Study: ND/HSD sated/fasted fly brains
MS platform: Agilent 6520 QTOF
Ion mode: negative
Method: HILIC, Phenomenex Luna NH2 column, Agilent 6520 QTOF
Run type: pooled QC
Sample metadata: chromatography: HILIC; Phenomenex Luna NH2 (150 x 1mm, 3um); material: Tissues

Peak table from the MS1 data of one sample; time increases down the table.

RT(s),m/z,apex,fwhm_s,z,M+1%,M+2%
945,233.050,6.7e2,5,-,-,-
945,272.880,6.6e2,11,-,-,-
954,192.953,6.9e2,8,-,-,-
955,343.951,6.9e2,10,-,-,-
956,88.041,1.7e3,15,-,-,-
956,325.010,1.2e3,10,-,-,-
957,209.977,1.8e3,7,-,-,-
957,325.007,1.5e3,13,-,-,-
957,225.952,1.2e3,10,-,-,-
957,309.031,7.1e2,10,-,-,-
958,114.020,1.4e3,14,-,-,-
958,275.950,9.5e2,10,-,-,-
958,362.964,8.8e2,9,-,-,-
958,340.980,7.5e2,12,-,-,-
958,346.988,7.5e2,11,-,-,-
958,287.955,6.9e2,11,-,-,-
960,291.924,1.0e3,11,-,-,-
960,303.930,7.0e2,11,-,-,-
961,188.901,9.8e2,11,-,-,-
961,292.890,9.4e2,11,-,-,-
963,562.035,1.3e3,14,-,-,-
963,194.905,9.0e2,12,-,-,-
963,248.868,7.0e2,8,-,-,-
963,258.918,6.9e2,9,-,-,-
964,376.975,8.4e2,17,-,-,-
965,339.023,1.4e3,10,-,-,-
966,247.047,7.6e2,10,-,-,-
967,354.996,8.3e2,16,-,-,-
968,239.966,1.0e3,17,-,-,-
969,375.018,1.0e3,10,-,-,-
969,376.980,8.4e2,8,-,-,-
969,285.097,6.7e2,8,-,-,-
970,239.970,1.3e3,11,-,-,-
970,390.992,1.2e3,11,-,-,-
970,369.010,1.0e3,10,-,-,-
971,223.994,1.8e3,14,-,-,-
971,353.038,1.4e3,12,-,-,-
971,154.056,9.1e2,12,-,-,-
972,305.940,1.2e3,20,-,-,-
972,102.056,1.1e3,11,-,-,-
972,289.965,7.9e2,20,-,-,-
973,283.264,9.8e2,20,-,-,-
973,192.956,9.6e2,24,-,-,-
973,150.938,8.0e2,8,-,-,-
973,397.992,6.8e2,6,-,-,-
973,186.000,6.7e2,22,-,-,-
974,208.070,8.9e2,69,-,-,-
975,983.997,7.6e2,21,-,-,-
975,317.946,7.1e2,21,-,-,-
976,247.044,7.4e2,9,-,-,-
977,156.990,1.1e3,38,-,-,-
977,143.107,8.1e2,73,-,-,-
981,258.920,8.7e2,23,-,-,-
982,235.181,6.9e2,66,-,-,-
984,233.926,8.8e2,16,-,-,-
986,204.911,1.4e3,11,-,-,-
986,114.926,1.4e3,132,-,-,-
986,140.937,1.1e3,69,-,-,-
988,292.893,1.8e3,21,-,-,-
989,134.969,7.4e2,12,-,-,-
990,212.911,7.7e2,6,-,-,-
991,154.062,1.2e3,48,-,-,-
992,156.945,1.1e3,26,-,-,-
994,150.943,7.6e2,20,-,-,-
997,188.904,1.7e3,39,-,-,-
997,196.909,7.6e2,12,-,-,-
998,194.906,1.1e3,8,-,-,-
998,194.938,9.8e2,13,-,-,-
999,352.860,6.9e2,23,-,-,-
1000,234.919,1.4e3,12,-,-,-
1002,227.201,7.3e2,108,-,-,-
1002,253.023,7.1e2,16,-,-,-
1003,269.064,1.2e3,21,-,-,-
1003,212.909,8.0e2,18,-,-,-
1004,236.861,1.6e3,63,-,-,-
1004,272.880,9.7e2,11,-,-,-
1004,247.045,9.4e2,29,-,-,-
1005,188.905,1.4e3,9,-,-,-
1005,214.908,7.5e2,5,-,-,-
1006,270.875,1.2e3,14,-,-,-
1009,188.901,1.3e3,8,-,-,-
1010,190.899,7.4e2,39,-,-,-
1011,192.954,7.0e2,8,-,-,-
1012,277.087,1.1e3,15,-,-,-
1013,60.994,9.8e2,10,-,-,-
1014,192.902,1.6e3,89,-,-,-
1014,248.870,1.1e3,92,-,-,-
1014,150.937,9.5e2,23,-,-,-
1014,370.865,7.8e2,36,-,-,-
1014,270.930,6.8e2,25,-,-,-
1015,270.880,1.3e3,11,-,-,-
1015,194.937,1.2e3,6,-,-,-
1015,156.985,7.4e2,9,-,-,-
1016,152.930,9.4e2,15,-,-,-
1016,214.918,7.8e2,4,-,-,-
1016,143.107,7.6e2,44,-,-,-
1018,249.023,9.7e2,18,-,-,-
1018,233.045,7.3e2,13,-,-,-
1019,188.903,1.4e3,39,-,-,-
1019,283.264,1.1e3,49,-,-,-
1019,212.908,9.1e2,16,-,-,-
1019,171.137,8.3e2,59,-,-,-
1021,156.941,1.3e3,24,-,-,-
1022,210.916,2.2e3,62,-,-,-
1022,274.880,6.9e2,17,-,-,-
1023,194.905,1.4e3,23,-,-,-
1024,983.996,7.5e2,63,-,-,-
1025,293.081,1.9e3,13,-,-,-
1027,196.909,6.9e2,12,-,-,-
1028,156.947,9.4e2,7,-,-,-
1030,128.035,6.9e2,23,-,-,-
1031,249.030,1.0e3,10,-,-,-
1031,253.018,8.6e2,35,-,-,-
1032,217.082,1.8e3,10,-,-,-
1034,242.077,6.9e2,9,-,-,-
1035,168.042,7.2e2,20,-,-,-
1035,152.931,6.7e2,13,-,-,-
1035,274.879,6.7e2,9,-,-,-
1037,445.053,2.1e3,13,-,-,-
1037,247.045,1.1e3,21,-,-,-
1038,364.887,1.0e3,23,-,-,-
1039,294.891,8.1e2,17,-,-,-
1040,312.059,1.4e3,9,-,-,-
1040,325.016,6.7e2,16,-,-,-
1041,336.897,1.4e3,45,-,-,-
1042,176.045,1.2e3,101,-,-,-
1043,296.086,1.0e3,10,-,-,-
1043,272.883,9.8e2,31,-,-,-
1044,220.888,1.4e3,21,-,-,-
1044,214.916,8.8e2,27,-,-,-
1045,275.105,8.9e2,15,-,-,-
1046,156.947,1.3e3,15,-,-,-
1046,212.910,8.4e2,53,-,-,-
1047,283.264,1.1e3,55,-,-,-
1047,171.137,6.7e2,15,-,-,-
1049,150.937,1.0e3,26,-,-,-
1050,1030.012,1.1e3,20,-,-,-
1051,968.000,8.4e2,35,-,-,-
1054,140.012,1.8e3,16,-,-,-
1054,156.944,1.5e3,48,-,-,-
1054,294.887,9.0e2,17,-,-,-
1054,217.988,6.7e2,12,-,-,-
1056,293.890,1.3e3,34,-,-,-
1059,196.906,9.4e2,25,-,-,-
1061,430.832,7.0e2,32,-,-,-
1062,248.974,1.8e3,9,-,-,-
1062,157.087,8.5e2,95,-,-,-
1062,366.889,7.1e2,16,-,-,-
1063,253.021,7.4e2,28,-,-,-
1066,171.138,7.7e2,14,-,-,-
1067,143.108,7.6e2,63,-,-,-
1068,194.936,1.4e3,21,-,-,-
1068,270.883,1.1e3,32,-,-,-
1069,150.941,8.0e2,10,-,-,-
1070,186.974,6.6e2,38,-,-,-
1072,208.071,7.2e2,7,-,-,-
1076,137.936,7.2e2,19,-,-,-
1077,249.030,8.2e2,7,-,-,-
1077,350.049,7.1e2,12,-,-,-
1080,247.043,1.6e3,42,-,-,-
1082,171.007,8.6e2,11,-,-,-
1082,134.971,7.1e2,33,-,-,-
1083,253.021,7.5e2,54,-,-,-
1086,214.914,1.4e3,45,-,-,-
1087,157.123,1.5e3,70,-,-,-
1087,311.904,7.6e2,9,-,-,-
1087,807.990,6.9e2,38,-,-,-
1089,220.887,7.2e2,14,-,-,-
1091,1000.924,1.5e3,287,-,-,-
1091,196.904,1.1e3,18,-,-,-
1091,171.138,8.0e2,31,-,-,-
1092,233.043,8.4e2,10,-,-,-
1092,120.016,7.9e2,11,-,-,-
1092,176.978,7.6e2,16,-,-,-
1092,372.863,6.8e2,11,-,-,-
1093,350.857,7.3e2,38,-,-,-
1093,257.925,6.7e2,26,-,-,-
1095,287.914,1.2e3,8,-,-,-
1097,247.044,1.8e3,38,-,-,-
1097,255.234,1.4e3,44,-,-,-
1098,154.063,7.2e2,13,-,-,-
1100,156.946,1.7e3,66,-,-,-
1100,150.934,7.4e2,5,-,-,-
1104,258.921,1.9e3,53,-,-,-
1105,283.265,8.7e2,45,-,-,-
1106,196.903,1.2e3,10,-,-,-
1106,372.863,8.2e2,6,-,-,-
1106,270.887,7.5e2,19,-,-,-
1107,247.041,1.7e3,20,-,-,-
1107,346.879,8.6e2,18,-,-,-
1111,354.860,8.1e2,10,-,-,-
1113,194.934,1.8e3,40,-,-,-
1113,444.861,6.7e2,15,-,-,-
1114,210.926,2.1e3,29,-,-,-
1114,176.926,7.6e2,8,-,-,-
1116,274.880,1.7e3,63,-,-,-
1116,354.854,7.7e2,33,-,-,-
1116,249.032,7.0e2,7,-,-,-
1116,339.036,7.0e2,12,-,-,-
1117,691.977,9.9e2,110,-,-,-
